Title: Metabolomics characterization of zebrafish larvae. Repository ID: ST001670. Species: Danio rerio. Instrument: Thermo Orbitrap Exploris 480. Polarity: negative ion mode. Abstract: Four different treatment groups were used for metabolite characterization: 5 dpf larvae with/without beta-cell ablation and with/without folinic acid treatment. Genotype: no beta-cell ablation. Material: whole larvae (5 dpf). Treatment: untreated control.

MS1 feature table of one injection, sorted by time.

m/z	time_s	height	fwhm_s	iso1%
102.056	457	5.1e5	3	-
301.483	457	2.9e5	5	36
810.811	457	2.5e5	4	-
289.115	457	2.1e5	3	-
457.036	457	1.4e5	5	-
810.310	457	1.3e5	6	29
195.114	457	1.1e5	4	-
256.902	457	1.1e5	13	-
300.992	457	9.0e4	5	-
226.128	457	9.0e4	5	-
260.488	457	8.2e4	3	-
232.014	457	7.5e4	5	-
195.033	457	7.4e4	18	-
536.000	457	7.1e4	6	-
272.472	457	7.1e4	5	-
137.028	457	5.9e5	13	-
442.017	457	5.8e5	6	14
216.028	457	3.0e5	5	-
271.473	457	2.9e5	5	36
196.895	457	2.2e5	5	-
292.976	457	1.2e5	4	-
278.983	457	1.1e5	5	-
308.990	457	8.9e4	5	-
381.042	457	8.3e4	5	-
294.476	457	7.0e4	4	-
194.906	457	6.6e4	5	-
809.307	457	6.3e4	3	119
194.937	457	6.2e4	3	-
123.061	458	4.7e5	7	-
77.028	458	2.8e5	3	-
320.462	458	1.7e5	7	-
170.013	458	9.0e4	6	-
389.039	458	6.2e4	4	-
302.101	459	6.7e5	5	8
196.037	459	4.6e5	21	-
193.024	459	3.4e5	17	-
331.128	459	3.1e5	5	-
189.088	459	3.0e5	5	-
537.002	459	2.6e5	5	-
375.153	459	2.3e5	4	-
397.115	459	1.4e5	5	-
294.077	459	1.3e5	4	-
452.121	459	9.5e4	4	-
892.840	459	9.2e4	3	167
303.095	459	7.7e4	7	-
199.021	459	7.4e4	5	-
452.050	459	6.3e4	4	-
894.346	460	4.7e5	4	134
180.095	460	3.9e5	5	-
439.097	460	3.9e5	4	21
164.039	460	3.1e5	7	-
181.107	460	2.5e5	5	-
173.009	460	2.4e5	23	-
365.134	460	2.1e5	5	-
280.088	460	1.3e5	5	-
389.168	460	8.3e4	6	-
457.132	460	7.7e4	4	-
179.092	460	7.1e4	5	-
216.099	460	6.2e4	3	-
402.165	460	4.8e5	3	14
175.072	460	1.5e5	4	-
136.024	460	9.4e4	22	-
364.131	460	5.9e4	4	-
518.143	461	3.9e5	5	11
265.021	461	2.0e5	8	-
191.031	461	1.2e5	10	-
336.510	461	1.2e5	6	32
134.018	461	1.1e5	24	-
344.508	461	8.2e4	5	-
505.118	461	7.9e4	6	-
286.081	462	2.4e5	6	-
341.109	462	1.9e5	5	-
250.050	462	1.6e5	7	-
191.009	462	1.0e5	12	-
517.140	462	9.6e4	5	-
425.081	462	6.0e5	5	17
291.131	462	5.9e5	5	11
128.035	462	5.0e5	4	6
151.069	462	2.7e5	6	-
146.059	462	2.3e5	6	-
128.055	462	1.3e5	6	-
487.179	462	8.1e4	4	-
257.091	462	7.9e4	5	-
298.142	462	7.7e4	5	-
213.049	462	7.5e4	10	-
437.102	462	7.3e4	6	-
438.105	463	2.9e5	5	-
313.113	463	2.2e5	5	-
125.036	463	1.8e5	7	-
134.062	463	1.7e5	5	-
329.087	463	1.4e5	5	-
220.062	463	1.2e5	5	-
408.206	463	1.0e5	6	-
265.075	463	1.0e5	91	-
323.078	463	8.7e4	5	-
182.059	463	8.5e4	9	-
301.117	463	7.2e4	6	-
403.195	463	7.1e4	4	-
109.041	464	3.2e5	6	9
312.026	464	1.8e5	5	-
244.042	464	1.5e5	6	-
280.995	464	1.0e5	7	-
335.139	464	7.7e4	4	-
303.051	464	7.4e4	6	-
378.013	464	7.2e4	7	-
426.104	464	5.8e4	4	-
120.032	464	2.2e5	7	-
117.046	464	1.2e5	59	-
255.139	464	1.1e5	5	-
229.060	464	7.8e4	9	-
339.113	464	5.9e4	7	-
211.109	465	7.5e4	4	-
272.087	466	7.3e4	6	-
78.959	466	7.0e5	4	-
287.101	466	3.3e5	5	9
265.056	466	3.2e5	6	-
202.012	466	2.6e5	6	-
678.279	466	1.9e5	5	-
108.042	466	1.1e5	5	-
145.008	466	9.8e4	16	-
174.088	467	6.0e5	5	6
229.023	467	2.8e5	7	-
137.054	467	2.7e5	7	-
112.986	467	1.9e5	36	-
113.036	467	1.3e5	5	-
671.271	467	1.3e5	5	-
275.094	467	1.2e5	6	-
272.065	467	1.2e5	5	-
647.265	467	1.1e5	5	-
161.057	467	1.0e5	4	-
314.112	467	9.4e4	5	-
677.777	467	8.5e4	5	-
114.020	467	7.9e4	9	-
697.257	467	7.4e4	5	-
670.769	467	6.8e4	6	-
276.098	468	7.2e5	5	-
647.766	468	2.4e5	6	15
374.075	468	1.9e5	5	-
257.070	468	7.7e4	6	-
648.268	468	4.2e5	5	10
342.119	468	3.0e5	5	19
222.062	469	2.6e5	5	-
239.077	469	2.2e5	5	-
384.099	469	8.5e4	6	-
186.038	469	6.9e4	5	-
669.773	469	6.1e4	8	-
761.312	470	1.2e5	5	-
760.810	470	7.6e4	6	-
784.326	470	7.1e4	5	87
81.368	470	6.4e4	3	-
762.315	471	3.7e5	6	13
761.813	471	2.4e5	6	16
754.806	471	1.9e5	6	136
780.290	471	9.4e4	6	-
188.068	471	8.7e4	6	-
731.301	472	6.8e5	5	-
730.799	472	3.5e5	5	-
780.791	472	2.2e5	6	149
730.298	472	2.1e5	6	-
120.032	472	1.8e5	3	-
722.798	472	1.2e5	6	125
670.277	472	9.8e4	3	-
729.796	472	9.4e4	6	-
753.303	472	6.7e4	8	144
729.294	472	6.1e4	5	-
196.895	472	1.2e5	12	-
119.017	473	7.5e4	70	-
439.086	474	2.1e5	6	15
341.109	474	1.4e5	6	-
845.850	475	4.7e5	6	132
814.334	475	4.6e5	6	-
864.827	475	3.7e5	6	142
838.842	475	2.7e5	6	126
120.032	475	2.3e5	4	7
401.130	475	2.1e5	5	12
845.348	475	2.1e5	6	-
140.986	475	1.9e5	94	-
813.331	475	1.4e5	6	136
90.706	475	1.4e5	6	-
174.954	475	1.0e5	11	-
384.115	475	1.0e5	5	-
90.650	475	1.0e5	6	-
806.834	475	9.3e4	6	143
888.296	475	8.5e4	5	114
844.345	475	7.1e4	6	155
99.009	475	6.2e4	6	-
864.326	475	1.8e5	7	-
837.841	475	1.3e5	6	101
387.114	475	1.2e5	6	-
866.331	475	6.5e4	6	-
812.829	475	6.5e4	7	-
863.323	475	6.2e4	6	145
229.094	477	6.5e4	6	-
451.126	477	1.5e5	12	-
761.757	477	1.3e5	6	66
176.949	477	1.0e5	13	-
302.147	477	8.3e4	5	-
357.178	477	8.0e4	6	-
399.155	477	7.2e4	8	-
318.169	477	7.0e4	6	-
